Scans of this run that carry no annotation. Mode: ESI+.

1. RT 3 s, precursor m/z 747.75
{"mz_array": [406.27, 407.26, 465.36, 466.38], "intensity_array": [999, 202, 164, 41]}

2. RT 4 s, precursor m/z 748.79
{"mz_array": [406.28, 407.28, 465.34, 466.41], "intensity_array": [999, 254, 179, 46]}

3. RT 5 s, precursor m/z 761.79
{"mz_array": [406.28, 407.26, 465.35, 466.39], "intensity_array": [999, 198, 180, 43]}

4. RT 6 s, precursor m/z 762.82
{"mz_array": [406.30, 407.26, 465.36, 466.38], "intensity_array": [999, 234, 193, 53]}

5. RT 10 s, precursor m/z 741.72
{"mz_array": [442.25, 459.32, 460.32, 613.47, 624.69, 696.54, 697.52, 722.36, 723.33, 724.47, 725.52], "intensity_array": [122, 520, 72, 62, 48, 92, 77, 53, 88, 999, 176]}

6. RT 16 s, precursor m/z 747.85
{"mz_array": [406.49, 407.40, 424.22, 465.38, 466.39], "intensity_array": [999, 123, 44, 254, 44]}

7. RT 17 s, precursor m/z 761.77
{"mz_array": [406.28, 407.26, 465.35, 466.39, 743.56], "intensity_array": [999, 196, 200, 45, 43]}

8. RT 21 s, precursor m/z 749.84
{"mz_array": [406.35, 407.32, 408.31, 465.36, 466.40, 467.44, 726.12, 730.58, 731.50], "intensity_array": [846, 999, 180, 130, 249, 53, 61, 48, 74]}

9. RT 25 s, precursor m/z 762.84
{"mz_array": [406.39, 407.14, 424.25, 465.36, 466.40], "intensity_array": [999, 283, 42, 229, 40]}

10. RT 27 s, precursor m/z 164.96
{"mz_array": [80.81, 94.78, 104.82, 105.82, 106.80, 107.85, 108.93, 118.78, 119.73, 120.76, 121.89, 122.91, 132.80, 134.89, 135.80, 136.84, 137.97, 145.76, 146.77, 147.89, 148.91, 149.82, 150.87, 164.82], "intensity_array": [97, 165, 66, 49, 123, 76, 283, 119, 321, 694, 93, 208, 51, 200, 184, 413, 58, 212, 999, 95, 102, 94, 381, 89]}

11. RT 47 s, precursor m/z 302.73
{"mz_array": [170.95, 175.89, 189.03, 216.93, 231.96, 233.99, 234.75, 241.98, 242.94, 244.02, 244.85, 245.99, 256.00, 256.94, 257.84, 258.91, 265.76, 267.02, 273.97, 274.87, 275.80, 283.19, 284.03, 285.01, 286.05, 292.93, 293.84, 294.63], "intensity_array": [75, 183, 77, 142, 109, 117, 275, 64, 87, 149, 298, 128, 61, 82, 111, 203, 190, 94, 113, 165, 60, 63, 999, 800, 317, 65, 88, 107]}

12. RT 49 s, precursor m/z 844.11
{"mz_array": [783.40, 796.56, 800.76, 803.36, 807.79, 810.12, 812.30, 813.02, 813.69, 814.36, 815.16, 816.26, 817.15, 819.10, 819.70, 820.24, 821.05, 822.15, 823.68, 824.63, 825.47, 826.43, 827.08, 827.73, 828.38, 829.16, 830.44, 831.38], "intensity_array": [103, 99, 97, 118, 147, 94, 126, 104, 143, 307, 444, 180, 806, 136, 159, 103, 164, 152, 105, 142, 211, 193, 168, 287, 135, 999, 198, 317]}

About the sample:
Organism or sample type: Ruegeria mobilis
MS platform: LTQ FT
Preparation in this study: Microbial colonies sampled directly with a Prosolia flow-probe liquid microjunction surface sampling; MS1 acquisition on LTQ FT.
Method: flow-probe liquid microjunction sampling, LTQ FT, MS1
Material: microbial culture
Dataset: 40 Microbial Strains Worldwide Real-Time Metabolomics Using Flow-Probe Raw Thermo Files
